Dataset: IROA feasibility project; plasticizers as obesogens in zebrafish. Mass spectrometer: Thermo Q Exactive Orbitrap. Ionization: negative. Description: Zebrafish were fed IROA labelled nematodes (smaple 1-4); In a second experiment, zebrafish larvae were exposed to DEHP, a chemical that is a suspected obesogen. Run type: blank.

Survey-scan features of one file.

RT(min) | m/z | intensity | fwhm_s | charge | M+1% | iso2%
6.82 | 136.015 | 8.9e3 | 2 | - | - | -
6.82 | 217.962 | 1.2e4 | 13 | - | - | -
6.82 | 232.944 | 6.3e3 | 3 | - | - | -
6.83 | 112.040 | 1.1e4 | 1 | - | - | -
6.83 | 144.041 | 1.1e4 | 2 | - | - | -
6.83 | 283.069 | 9.8e3 | 2 | - | - | -
6.83 | 214.047 | 8.7e3 | 3 | - | - | -
6.83 | 238.047 | 6.4e3 | 3 | - | - | -
6.84 | 160.976 | 8.6e3 | 1 | - | - | -
6.84 | 88.899 | 2.8e4 | 2 | - | - | -
6.84 | 87.020 | 1.4e4 | 22 | - | - | -
6.84 | 90.912 | 6.8e3 | 3 | - | - | -
6.85 | 89.075 | 3.5e4 | 2 | - | - | -
6.85 | 72.008 | 8.6e3 | 5 | - | - | -
6.85 | 91.093 | 8.3e3 | 2 | - | - | -
6.85 | 93.009 | 7.0e3 | 1 | - | - | -
6.85 | 100.040 | 2.5e4 | 71 | - | - | -
6.86 | 136.932 | 1.3e4 | 7 | - | - | -
6.86 | 89.077 | 1.1e4 | 2 | - | - | -
6.86 | 238.990 | 6.2e3 | 5 | - | - | -
6.87 | 143.046 | 3.2e4 | 74 | - | - | -
6.87 | 302.899 | 8.7e3 | 5 | - | - | -
6.87 | 189.052 | 7.6e3 | 5 | - | - | -
6.87 | 221.940 | 6.9e3 | 1 | - | - | -
6.87 | 157.979 | 8.6e3 | 3 | - | - | -
6.88 | 144.992 | 7.0e3 | 3 | - | - | -
6.88 | 89.010 | 4.8e4 | 4 | - | - | -
6.88 | 91.026 | 1.1e4 | 18 | - | - | -
6.88 | 156.963 | 1.1e4 | 5 | - | - | -
6.88 | 90.009 | 1.1e4 | 5 | - | - | -
6.88 | 94.041 | 7.1e3 | 4 | - | - | -
6.89 | 166.025 | 9.1e3 | 20 | - | - | -
6.89 | 181.073 | 7.1e3 | 1 | - | - | -
6.89 | 89.075 | 3.0e4 | 1 | - | - | -
6.89 | 88.899 | 2.7e4 | 1 | - | - | -
6.89 | 91.094 | 7.9e3 | 1 | - | - | -
6.89 | 142.975 | 6.1e3 | 2 | - | - | -
6.90 | 178.977 | 1.8e4 | 80 | - | - | -
6.90 | 90.980 | 1.1e4 | 12 | - | - | -
6.90 | 154.974 | 9.5e3 | 3 | - | - | -
6.90 | 169.062 | 6.4e3 | 3 | - | - | -
6.90 | 88.966 | 3.9e4 | 7 | - | - | -
6.90 | 127.015 | 3.6e4 | 84 | - | - | -
6.90 | 281.053 | 6.2e3 | 2 | - | - | -
6.91 | 147.041 | 1.2e4 | 7 | - | - | -
6.91 | 142.026 | 9.9e3 | 1 | - | - | -
6.91 | 135.020 | 2.1e4 | 51 | - | - | -
6.91 | 175.036 | 8.4e3 | 4 | - | - | -
6.91 | 93.991 | 6.1e3 | 8 | - | - | -
6.92 | 95.025 | 4.3e4 | 3 | - | - | -
6.92 | 88.901 | 1.7e4 | 2 | - | - | -
6.92 | 191.057 | 1.1e4 | 4 | - | - | -
6.92 | 225.063 | 7.1e3 | 4 | - | - | -
6.92 | 222.936 | 6.7e3 | 3 | - | - | -
6.92 | 99.028 | 6.2e3 | 11 | - | - | -
6.92 | 153.050 | 7.9e3 | 2 | - | - | -
6.92 | 318.829 | 6.9e3 | 4 | - | - | -
6.92 | 203.031 | 6.0e3 | 3 | - | - | -
6.93 | 97.040 | 4.7e4 | 3 | - | - | -
6.93 | 126.019 | 3.6e4 | 70 | - | - | -
6.93 | 155.046 | 3.3e4 | 71 | - | - | -
6.93 | 168.041 | 2.4e4 | 61 | - | - | -
6.93 | 165.030 | 9.4e3 | 1 | - | - | -
6.93 | 197.068 | 8.0e3 | 2 | - | - | -
6.93 | 146.923 | 6.5e3 | 2 | - | - | -
6.93 | 316.947 | 1.2e4 | 10 | - | - | -
6.93 | 115.023 | 7.7e3 | 2 | - | - | -
6.93 | 241.058 | 6.3e3 | 4 | - | - | -
6.94 | 157.062 | 1.1e4 | 1 | - | - | -
6.94 | 209.068 | 9.1e3 | 8 | - | - | -
6.94 | 131.046 | 1.5e4 | 42 | - | - | -
6.94 | 162.031 | 9.2e3 | 9 | - | - | -
6.94 | 202.969 | 7.3e3 | 2 | - | - | -
6.95 | 372.902 | 1.1e4 | 10 | - | - | -
6.95 | 240.910 | 7.9e3 | 2 | - | - | -
6.95 | 130.984 | 7.1e3 | 4 | - | - | -
6.96 | 89.075 | 3.3e4 | 1 | - | - | -
6.96 | 91.093 | 9.6e3 | 1 | - | - | -
6.96 | 89.024 | 3.1e4 | 70 | - | - | -
6.96 | 88.899 | 2.7e4 | 2 | - | - | -
6.97 | 178.026 | 6.3e3 | 1 | - | - | -
6.98 | 196.941 | 9.4e3 | 2 | - | - | -
6.98 | 200.068 | 9.0e3 | 3 | - | - | -
6.98 | 256.057 | 8.7e3 | 2 | - | - | -
6.98 | 119.036 | 7.5e3 | 2 | - | - | -
6.98 | 142.026 | 7.5e3 | 4 | - | - | -
6.98 | 265.058 | 7.2e3 | 4 | - | - | -
6.98 | 74.961 | 6.1e3 | 4 | - | - | -
6.98 | 110.025 | 2.9e4 | 75 | - | - | -
6.98 | 199.937 | 7.5e3 | 1 | - | - | -
6.98 | 142.034 | 7.2e3 | 4 | - | - | -
6.98 | 224.068 | 5.8e3 | 7 | - | - | -
6.99 | 180.041 | 2.9e4 | 63 | - | - | -
6.99 | 138.067 | 6.2e3 | 3 | - | - | -
7.00 | 78.958 | 1.8e4 | 67 | - | - | -
7.00 | 308.915 | 1.1e4 | 6 | - | - | -
7.00 | 90.009 | 1.1e4 | 2 | - | - | -
7.00 | 88.040 | 7.9e3 | 1 | - | - | -
7.00 | 530.879 | 6.1e3 | 3 | - | - | -
7.01 | 89.075 | 2.7e4 | 1 | - | - | -
7.01 | 212.067 | 8.7e3 | 4 | - | - | -
7.01 | 114.936 | 7.7e3 | 3 | - | - | -
7.01 | 91.094 | 7.5e3 | 1 | - | - | -
7.01 | 88.965 | 3.4e4 | 5 | - | - | -
7.01 | 88.899 | 2.0e4 | 4 | - | - | -
7.03 | 284.918 | 9.7e3 | 3 | - | - | -
7.03 | 79.029 | 7.5e3 | 3 | - | - | -
7.04 | 127.051 | 4.9e4 | 85 | 1 | 6 | -
7.04 | 93.009 | 6.5e3 | 3 | - | - | -
7.04 | 112.023 | 6.1e3 | 4 | - | - | -
7.04 | 95.025 | 4.2e4 | 7 | - | - | -
7.04 | 146.036 | 1.1e4 | 7 | - | - | -
7.04 | 130.051 | 8.8e3 | 5 | - | - | -
7.04 | 128.047 | 6.6e3 | 2 | - | - | -
7.04 | 90.913 | 6.3e3 | 4 | - | - | -
7.05 | 164.047 | 3.0e4 | 75 | - | - | -
7.05 | 267.074 | 6.7e3 | 1 | - | - | -
7.05 | 253.058 | 9.0e3 | 8 | - | - | -
7.05 | 82.041 | 8.4e3 | 2 | - | - | -
7.05 | 181.025 | 7.7e3 | 4 | - | - | -
7.05 | 328.908 | 6.0e3 | 2 | - | - | -
7.06 | 112.989 | 2.4e4 | 20 | - | - | -
7.06 | 91.030 | 1.8e4 | 25 | - | - | -
7.06 | 238.878 | 1.1e4 | 5 | - | - | -
7.06 | 108.056 | 6.4e3 | 3 | - | - | -
7.06 | 152.978 | 3.2e4 | 107 | - | - | -
7.06 | 124.028 | 2.2e4 | 75 | - | - | -
7.06 | 112.015 | 1.0e4 | 21 | - | - | -
7.06 | 156.962 | 7.2e3 | 5 | - | - | -
7.06 | 93.991 | 6.0e3 | 4 | - | - | -
7.07 | 259.877 | 1.1e4 | 4 | - | - | -
7.07 | 170.871 | 7.9e3 | 2 | - | - | -
7.07 | 113.024 | 6.8e3 | 3 | - | - | -
7.09 | 126.031 | 3.4e4 | 78 | - | - | -
7.09 | 147.067 | 6.1e3 | 6 | - | - | -
7.09 | 244.058 | 5.9e3 | 4 | - | - | -
7.09 | 167.058 | 8.3e3 | 4 | - | - | -
7.10 | 129.056 | 1.2e4 | 4 | - | - | -
7.10 | 90.009 | 1.2e4 | 4 | - | - | -
7.10 | 142.026 | 7.2e3 | 2 | - | - | -
7.10 | 153.050 | 6.0e3 | 2 | - | - | -
7.11 | 74.024 | 1.7e4 | 27 | - | - | -
7.11 | 194.056 | 1.6e4 | 50 | - | - | -
7.11 | 95.025 | 3.8e4 | 6 | - | - | -
7.11 | 88.965 | 3.0e4 | 7 | - | - | -
7.11 | 80.025 | 1.2e4 | 20 | - | - | -
7.11 | 90.980 | 1.1e4 | 16 | - | - | -
7.11 | 127.996 | 8.1e3 | 8 | - | - | -
7.11 | 147.031 | 6.3e3 | 5 | - | - | -
7.11 | 112.953 | 6.0e3 | 5 | - | - | -
7.12 | 182.057 | 2.1e4 | 67 | - | - | -
7.12 | 128.046 | 6.6e3 | 2 | - | - | -
7.12 | 184.072 | 9.7e3 | 9 | - | - | -
7.12 | 115.023 | 5.9e3 | 2 | - | - | -
7.13 | 97.040 | 4.6e4 | 43 | - | - | -
7.13 | 300.902 | 8.0e3 | 4 | - | - | -
7.13 | 170.057 | 1.6e4 | 51 | - | - | -
7.13 | 199.007 | 1.5e4 | 16 | - | - | -
7.13 | 129.056 | 9.3e3 | 4 | - | - | -
7.13 | 165.042 | 8.5e3 | 2 | - | - | -
7.13 | 237.063 | 8.3e3 | 7 | - | - | -
7.14 | 101.035 | 1.2e4 | 32 | - | - | -
7.14 | 84.020 | 1.0e4 | 4 | - | - | -
7.14 | 94.029 | 6.7e3 | 3 | - | - | -
7.14 | 137.047 | 9.3e3 | 22 | - | - | -
7.14 | 149.035 | 8.6e3 | 2 | - | - | -
7.14 | 156.041 | 2.1e4 | 63 | - | - | -
7.14 | 173.056 | 1.1e4 | 12 | - | - | -
7.14 | 284.918 | 1.0e4 | 5 | - | - | -
7.14 | 138.067 | 6.9e3 | 3 | - | - | -
7.15 | 185.057 | 1.0e4 | 14 | - | - | -
7.15 | 180.078 | 6.0e3 | 3 | - | - | -
7.15 | 88.899 | 2.3e4 | 2 | - | - | -
7.15 | 178.062 | 1.0e4 | 15 | - | - | -
7.15 | 96.032 | 1.0e4 | 5 | - | - | -
7.15 | 133.041 | 9.4e3 | 19 | - | - | -
7.15 | 90.912 | 8.2e3 | 2 | - | - | -
7.15 | 112.955 | 6.3e3 | 5 | - | - | -
7.16 | 164.957 | 4.3e4 | 266 | - | - | -
7.16 | 89.075 | 3.0e4 | 2 | - | - | -
7.16 | 120.020 | 1.4e4 | 31 | - | - | -
7.16 | 91.093 | 9.8e3 | 2 | - | - | -
7.16 | 94.994 | 6.1e3 | 3 | - | - | -
7.16 | 88.901 | 1.4e4 | 3 | - | - | -
7.16 | 112.040 | 9.7e3 | 8 | - | - | -
7.16 | 200.934 | 7.4e3 | 3 | - | - | -
7.16 | 132.020 | 6.5e3 | 3 | - | - | -
7.17 | 226.928 | 1.4e4 | 116 | - | - | -
7.17 | 149.047 | 1.2e4 | 39 | - | - | -
7.17 | 144.041 | 7.0e3 | 5 | - | - | -
7.17 | 241.058 | 6.5e3 | 8 | - | - | -
7.17 | 135.056 | 6.2e3 | 9 | - | - | -
7.17 | 112.051 | 9.4e3 | 8 | - | - | -
7.17 | 94.925 | 7.5e3 | 8 | - | - | -
7.17 | 156.963 | 7.3e3 | 3 | - | - | -
7.18 | 88.965 | 3.2e4 | 14 | - | - | -
7.18 | 272.988 | 6.1e3 | 1 | - | - | -
7.18 | 181.992 | 1.1e4 | 1 | - | - | -
7.18 | 196.072 | 8.9e3 | 9 | - | - | -
7.18 | 160.052 | 7.3e3 | 6 | - | - | -
